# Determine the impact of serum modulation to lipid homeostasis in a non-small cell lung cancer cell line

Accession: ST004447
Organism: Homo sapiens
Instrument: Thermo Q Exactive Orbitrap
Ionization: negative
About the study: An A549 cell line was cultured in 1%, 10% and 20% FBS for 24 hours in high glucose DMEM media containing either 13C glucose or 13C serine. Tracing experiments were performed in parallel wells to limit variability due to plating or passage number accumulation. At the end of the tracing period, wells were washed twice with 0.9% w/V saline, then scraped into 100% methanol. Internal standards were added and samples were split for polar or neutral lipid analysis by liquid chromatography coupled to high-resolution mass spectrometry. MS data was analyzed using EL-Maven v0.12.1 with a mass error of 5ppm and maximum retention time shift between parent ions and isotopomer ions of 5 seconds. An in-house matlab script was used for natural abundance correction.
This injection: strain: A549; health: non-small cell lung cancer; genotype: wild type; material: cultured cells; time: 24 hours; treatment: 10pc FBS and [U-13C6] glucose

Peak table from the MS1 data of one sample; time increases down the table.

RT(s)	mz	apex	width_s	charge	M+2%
1364	991.193	6.8e4	171	-	-
1364	929.114	4.4e4	10	-	-
1366	1005.195	4.5e4	17	-	-
1366	1063.274	5.1e4	14	-	-
1366	459.327	4.8e4	22	-	-
1366	507.122	4.6e4	11	-	-
1367	873.194	4.7e4	23	-	-
1368	725.198	4.6e4	20	-	-
1368	1185.295	4.5e4	18	-	-
1370	1047.242	4.6e4	8	-	-
1370	283.264	5.0e4	28	-	-
1370	461.100	4.7e4	8	-	-
1371	983.229	5.6e4	30	-	-
1371	506.126	5.5e4	68	-	-
1371	1007.211	4.5e4	10	-	-
1371	947.752	4.6e4	3	-	-
1372	1050.226	4.4e4	9	-	-
1373	565.558	1.1e5	36	1	-
1374	783.145	5.6e4	62	-	-
1374	796.747	4.6e4	5	-	-
1374	1174.243	4.6e4	6	-	-
1374	489.131	4.8e4	7	-	-
1377	1116.248	5.8e4	143	-	-
1377	825.175	4.9e4	44	-	-
1377	1017.216	5.8e4	33	-	-
1377	1168.255	4.4e4	8	-	-
1378	606.116	4.7e4	43	-	-
1380	1194.280	4.9e4	41	-	-
1380	1169.226	4.8e4	7	-	-
1380	847.158	4.8e4	24	-	-
1381	889.190	5.6e4	29	-	-
1381	825.194	4.7e4	10	-	-
1382	297.869	4.9e4	8	-	-
1382	1183.237	5.5e4	31	-	-
1382	1014.180	5.1e4	28	-	-
1383	694.113	7.3e4	220	-	-
1383	808.222	4.6e4	5	-	-
1383	489.131	4.9e4	33	-	-
1384	499.088	9.5e4	164	-	-
1384	1130.266	6.0e4	191	-	-
1384	1005.195	4.5e4	5	-	-
1384	945.145	4.4e4	7	-	-
1385	1045.720	6.2e4	25	-	-
1385	1050.226	4.9e4	9	-	-
1385	750.144	4.8e4	43	-	-
1385	811.177	4.7e4	17	-	-
1385	655.119	4.5e4	8	-	-
1385	719.132	4.5e4	7	-	-
1386	810.198	4.6e4	33	-	-
1388	1119.223	5.5e4	30	-	-
1391	645.153	4.8e4	7	-	-
1392	655.162	4.9e4	36	-	-
1393	461.100	5.0e4	11	-	-
1393	597.131	4.7e4	18	-	-
1395	495.479	4.5e4	7	-	-
1395	630.116	4.7e4	38	-	-
1396	1055.207	6.8e4	112	-	-
1396	953.204	5.8e4	73	-	-
1396	647.130	4.8e4	3	-	-
1397	860.193	5.0e4	81	-	-
1398	1081.232	6.7e4	92	-	-
1398	527.467	4.4e4	7	-	-
1399	1105.215	4.7e4	6	-	-
1401	1052.234	5.0e4	17	-	-
1401	1002.239	6.9e4	214	-	-
1403	634.153	4.8e4	15	-	-
1403	255.822	4.6e4	17	-	-
1403	313.165	4.4e4	54	-	-
1404	1047.241	5.4e4	7	-	-
1404	997.208	4.5e4	4	-	-
1404	1114.240	4.7e4	46	-	-
1404	683.132	4.5e4	7	-	-
1405	257.819	4.7e4	25	-	-
1405	1007.211	5.6e4	78	-	-
1406	579.574	7.1e4	70	-	-
1406	825.194	5.8e4	23	-	-
1406	658.338	5.8e4	23	-	-
1406	889.188	5.4e4	3	-	-
1406	738.202	4.5e4	14	-	-
1407	744.208	5.2e4	17	-	-
1407	723.163	4.9e4	10	-	-
1407	987.224	5.0e4	82	-	-
1407	1051.238	4.5e4	20	-	-
1408	847.158	5.6e4	23	-	-
1408	1013.242	4.7e4	13	-	-
1408	283.264	4.5e4	28	-	-
1408	565.145	4.8e4	39	-	-
1408	738.143	4.5e4	33	-	-
1409	787.177	5.1e4	5	-	-
1409	537.526	4.8e4	16	-	-
1409	655.119	4.6e4	15	-	-
1410	1185.295	6.3e4	27	-	-
1410	719.132	5.7e4	18	-	-
1410	506.126	5.2e4	33	-	-
1410	911.170	4.7e4	17	-	-
1410	553.504	4.6e4	17	-	-
1410	558.103	4.6e4	49	-	-
1410	1045.719	6.3e4	65	-	-
1411	969.214	4.9e4	17	-	-
1411	802.156	4.4e4	20	-	-
1411	538.152	4.6e4	56	-	-
1412	507.515	4.9e4	14	-	-
1412	1174.241	6.3e4	16	-	-
1412	953.204	4.9e4	24	-	-
1412	1046.206	4.8e4	8	-	-
1413	761.162	4.4e4	6	-	-
1414	1180.262	6.0e4	19	-	-
1414	988.221	5.9e4	125	-	-
1415	567.078	6.7e4	209	-	-
1415	1081.231	5.4e4	26	-	-
1415	630.116	4.8e4	14	-	-
1415	687.111	5.0e4	16	-	-
1416	889.189	5.9e4	15	-	-
1416	817.142	5.1e4	14	-	-
1416	1145.245	4.7e4	14	-	-
1416	860.195	4.6e4	14	-	-
1416	1168.255	4.4e4	7	-	-
1417	593.590	7.9e4	43	-	-
1417	874.213	6.3e4	44	-	-
1417	873.193	4.8e4	10	-	-
1417	822.157	7.9e4	62	-	-
1417	945.170	6.7e4	58	-	-
1417	564.105	6.4e4	17	-	-
1417	1119.223	5.5e4	18	-	-
1417	1177.217	5.2e4	18	-	-
1417	753.128	4.5e4	10	-	-
1418	1047.242	4.7e4	31	-	-
1418	1017.217	5.9e4	23	-	-
1419	1040.227	4.4e4	7	-	-
1420	825.175	4.9e4	12	-	-
1421	810.198	4.9e4	12	-	-
1421	1052.234	5.3e4	17	-	-
1421	719.132	4.4e4	9	-	-
1422	473.099	4.4e4	11	-	-
1423	1183.236	5.7e4	20	-	-
1423	969.214	4.9e4	23	-	-
1423	913.137	4.7e4	12	-	-
1424	1013.242	5.1e4	18	-	-
1425	1005.195	5.1e4	34	-	-
1426	802.157	5.0e4	5	-	-
1427	869.181	6.7e4	43	-	-
1427	597.131	4.7e4	25	-	-
1427	787.177	4.7e4	15	-	-
1428	485.100	4.7e4	26	-	-
1428	872.238	4.5e4	10	-	-
1428	634.153	4.5e4	20	-	-
1428	427.093	4.4e4	18	-	-
1429	461.100	5.1e4	53	-	-
1429	744.208	5.0e4	36	-	-
1429	783.145	7.3e4	114	-	-
1429	585.131	7.2e4	723	-	-
1429	661.185	5.7e4	59	-	-
1429	506.126	5.2e4	23	-	-
1430	225.025	5.3e4	21	-	-
1430	873.193	5.1e4	12	-	-
1431	811.177	5.8e4	41	-	-
1431	1033.226	5.2e4	7	-	-
1431	473.099	4.7e4	6	-	-
1431	296.890	4.4e4	11	-	-
1431	602.130	5.1e4	41	-	-
1431	1101.238	4.5e4	4	-	-
1431	507.121	4.4e4	12	-	-
1432	655.119	4.6e4	37	-	-
1432	645.153	4.4e4	19	-	-
1433	923.210	7.0e4	178	-	-
1433	1127.288	4.7e4	16	-	-
1433	930.244	4.7e4	11	-	-
1436	1183.236	4.9e4	7	-	-
1436	553.503	4.8e4	53	-	-
1436	810.200	4.5e4	18	-	-
1437	802.216	4.7e4	16	-	-
1437	866.171	4.5e4	5	-	-
1438	687.111	5.5e4	15	-	-
1438	789.212	4.8e4	43	-	-
1439	1081.232	5.3e4	15	-	-
1439	607.606	5.5e4	34	-	-
1440	1118.227	7.5e4	228	-	-
1440	817.141	5.3e4	12	-	-
1442	924.207	5.0e4	33	-	-
1442	953.204	5.5e4	15	-	-
1442	761.162	4.6e4	7	-	-
1443	921.164	5.4e4	33	-	-
1443	1014.179	4.6e4	16	-	-
1443	988.222	4.7e4	33	-	-
1443	425.400	4.5e4	17	-	-
1446	811.177	5.1e4	10	-	-
1446	793.137	4.9e4	13	-	-
1446	814.157	4.6e4	9	-	-
1446	889.189	5.1e4	20	-	-
1448	629.158	7.7e4	647	-	-
1448	913.136	4.9e4	23	-	-
1448	469.104	4.9e4	82	-	-
1448	473.099	4.8e4	6	-	-
1448	1114.240	4.6e4	9	-	-
1449	1047.242	5.5e4	42	-	-
1449	1071.225	4.4e4	12	-	-
1450	873.194	5.6e4	13	-	-
1450	327.180	5.5e4	174	-	-
1450	808.222	4.6e4	33	-	-
1450	853.226	4.6e4	20	-	-
1451	1063.274	6.1e4	78	-	-
1451	1033.227	4.7e4	5	-	-
1452	661.145	5.4e4	128	-	-
1452	493.086	7.3e4	739	-	-
1453	1185.238	7.1e4	744	-	-
1453	1180.261	5.8e4	33	-	-
1453	647.130	5.6e4	60	-	-
1453	507.122	4.4e4	11	-	-
1453	225.025	4.7e4	11	-	-
1455	874.213	5.4e4	37	-	-
1455	1005.195	5.4e4	98	-	-
1455	1046.206	4.7e4	10	-	-
1458	645.133	6.3e4	157	-	-
1458	1009.183	6.3e4	35	-	-
1458	997.209	5.6e4	44	-	-
1458	953.204	5.2e4	15	-	-
1458	881.156	4.8e4	31	-	-
1458	1081.231	6.7e4	15	-	-
1458	1052.234	5.4e4	34	-	-
1459	670.130	6.3e4	208	-	-
1460	991.193	7.1e4	40	-	-
1460	950.166	6.2e4	39	-	-
1460	1177.217	4.5e4	8	-	-
1460	634.153	4.4e4	11	-	-
1461	1039.222	2.3e5	229	-	-
1461	1194.279	6.8e4	74	-	-
1461	1013.201	1.6e5	212	-	-
1461	564.105	5.7e4	36	-	-
1461	283.264	4.8e4	57	-	-
1462	1017.217	5.4e4	32	-	-
1462	1110.221	5.0e4	10	-	-
1462	1055.207	5.5e4	39	-	-
1463	1119.223	5.7e4	34	-	-
1463	1183.236	4.8e4	15	-	-
1463	761.162	4.7e4	8	-	-
1464	607.110	6.2e4	59	2	-
1464	817.142	4.8e4	10	-	-
1464	1116.248	5.9e4	36	-	-
1464	606.116	4.7e4	14	-	-
1464	1078.193	4.4e4	5	-	-
1465	889.188	5.2e4	12	-	-
1466	1145.245	5.8e4	39	-	-
1466	872.237	5.2e4	16	-	-
1467	750.144	6.5e4	163	-	-
1467	565.145	6.2e4	102	-	-
1467	802.216	5.2e4	25	-	-
1467	987.224	5.1e4	40	-	-
1467	917.240	4.4e4	13	-	-
1468	495.479	5.4e4	75	-	-
1468	1046.206	4.7e4	4	-	-
1469	316.948	6.4e4	406	-	-
1469	313.165	4.4e4	11	-	-
1469	1121.282	7.4e4	474	-	-
1469	1061.222	5.0e4	11	-	-
1469	631.136	4.6e4	8	-	-
1469	930.243	4.5e4	15	-	-
1470	255.822	4.6e4	3	-	-
1471	1050.226	7.2e4	72	-	-
1471	949.226	7.1e4	203	-	-
1471	913.136	4.8e4	13	-	-
1471	793.168	2.6e5	819	-	-
1471	633.150	2.0e5	1021	1	-
1471	716.177	1.8e5	722	-	-
1471	801.154	1.7e5	1015	-	-
1471	617.159	1.7e5	372	-	-
1471	512.100	1.4e5	1023	-	-
1471	553.144	1.2e5	642	-	-
1471	1177.250	1.1e5	294	1	-
1471	667.156	1.0e5	669	-	-
1471	821.198	9.8e4	597	-	-
1471	224.028	8.7e4	33	-	-
1471	570.139	8.2e4	728	-	-
1471	529.053	7.0e4	113	-	-
1471	507.121	6.8e4	17	-	-
1471	479.070	6.6e4	789	-	-
1471	1114.240	5.9e4	53	-	-
1471	489.131	5.6e4	72	-	-
1471	538.152	5.3e4	29	-	-
1471	805.203	5.2e4	27	-	-
1471	808.222	5.0e4	41	-	-
1471	429.073	4.9e4	9	-	-
1471	1077.256	4.8e4	8	-	-
1471	655.119	4.8e4	17	-	-
1471	981.204	4.7e4	7	-	-
1471	475.115	4.6e4	5	-	-
1471	309.170	4.4e4	7	-	-
1471	558.103	4.4e4	8	-	-
1472	552.132	2.7e5	968	-	-
1472	601.126	2.3e5	825	1	-
1472	523.133	2.0e5	938	1	-
1472	813.154	1.4e5	747	-	-
1472	589.126	1.3e5	811	-	-
1472	588.150	1.1e5	853	-	-
1472	581.141	1.0e5	22	1	-
1472	909.195	8.5e4	74	-	-
1472	858.186	7.8e4	637	-	-
1472	825.194	7.1e4	66	-	-
1472	231.932	6.5e4	368	-	-
1472	725.198	6.1e4	441	-	-
1472	509.494	6.1e4	228	-	-
1472	1037.222	5.6e4	120	-	-
1472	869.181	5.4e4	41	-	-
1472	738.143	5.0e4	24	-	-
1472	787.177	4.9e4	19	-	-
1472	299.099	4.9e4	14	-	-
1472	997.209	4.8e4	14	-	-
1472	523.510	4.5e4	7	-	-
1472	815.170	9.6e4	709	-	-
1472	885.212	8.8e4	674	-	-
1472	719.132	6.0e4	48	-	-
1472	738.202	5.1e4	20	-	-
1472	866.230	4.9e4	14	-	-
1472	709.167	4.7e4	33	-	-
1472	723.163	4.7e4	22	-	-
1472	597.170	4.5e4	6	-	-
1472	473.099	4.5e4	19	-	-
1472	951.244	4.5e4	17	-	-
1472	619.118	4.4e4	32	-	-
1473	313.079	1.3e5	22	-	-
1473	693.172	1.2e5	679	-	-
1473	687.143	1.1e5	1015	-	-
1473	545.158	7.8e4	677	-	-
1473	727.174	7.7e4	621	-	-
1473	777.172	7.7e4	647	-	-
1473	225.025	5.9e4	26	-	-
1473	647.130	5.4e4	20	-	-
1473	853.226	5.3e4	26	-	-
1473	1033.227	4.9e4	14	-	-
1474	555.120	1.2e5	766	-	-
1474	1193.277	9.9e4	14	-	-
1474	655.161	8.8e4	18	-	-
1474	789.212	6.9e4	206	-	-
1474	447.084	2.4e5	988	1	-
1474	941.182	7.1e4	116	-	-
1474	841.186	6.8e4	773	-	-
1474	889.208	4.4e4	11	-	-
1475	621.113	2.7e5	1031	-	-
1475	645.153	5.0e4	18	-	-
1475	729.154	2.8e5	853	-	-
1475	666.180	1.8e5	952	-	-
1475	807.219	1.6e5	990	-	-
1475	1173.747	9.6e4	142	-	-
1475	553.124	9.4e4	711	-	-
1475	999.261	8.3e4	66	-	-
1475	1185.295	6.3e4	114	-	-
1475	811.177	5.2e4	43	-	-
1475	1051.237	5.0e4	20	-	-
1475	1071.226	5.0e4	14	-	-
1475	572.119	4.6e4	23	-	-
1475	674.189	4.4e4	8	-	-
1476	621.622	6.5e4	44	-	-
1476	499.436	4.4e4	15	-	-
1477	973.209	6.8e4	217	-	-
1477	873.193	6.1e4	36	-	-
1477	814.157	4.8e4	16	-	-
1477	1127.288	4.8e4	21	-	-
1477	296.890	4.5e4	46	-	-
1478	661.184	5.8e4	43	-	-
1478	751.156	1.2e5	809	-	-
1478	805.168	7.5e4	649	-	-
1478	951.244	4.4e4	6	-	-
1479	485.100	4.8e4	72	-	-
1480	680.195	4.7e4	18	-	-
1481	969.214	5.3e4	36	-	-
1481	802.156	4.6e4	25	-	-
1482	816.140	5.3e4	15	-	-
1482	1137.213	5.2e4	28	-	-
1482	1046.206	4.5e4	11	-	-
1483	1008.182	7.2e4	133	-	-
1483	953.203	5.4e4	10	-	-
1483	1178.253	4.5e4	5	-	-
1484	1081.231	5.2e4	30	-	-
1484	817.142	4.5e4	15	-	-
1484	251.071	4.4e4	13	-	-
1484	880.155	6.7e4	39	-	-
1484	597.131	5.0e4	68	-	-
1485	924.206	5.6e4	28	-	-
1486	825.175	5.5e4	18	-	-
1486	985.177	4.6e4	6	-	-
1487	815.138	1.4e5	33	-	-
1487	889.189	5.3e4	18	-	-
1487	881.156	5.2e4	35	-	-
1487	1116.248	5.1e4	27	-	-
1487	630.115	4.9e4	14	-	-
1487	606.116	4.7e4	29	-	-
1487	1113.205	4.5e4	13	-	-
1488	751.125	9.2e4	33	-	-
1488	607.110	6.6e4	67	-	-
1488	921.164	4.4e4	12	-	-
1489	1174.242	4.5e4	12	-	-
1490	1168.256	4.4e4	10	-	-
1491	860.194	5.2e4	14	-	-
1492	1119.223	5.9e4	18	-	-
1492	238.932	5.2e4	151	-	-
1492	857.151	4.8e4	8	-	-
1494	1127.288	5.0e4	9	-	-
1495	1014.179	4.9e4	16	-	-
1495	810.199	5.0e4	24	-	-
1495	969.215	4.9e4	20	-	-
1495	930.243	4.5e4	8	-	-
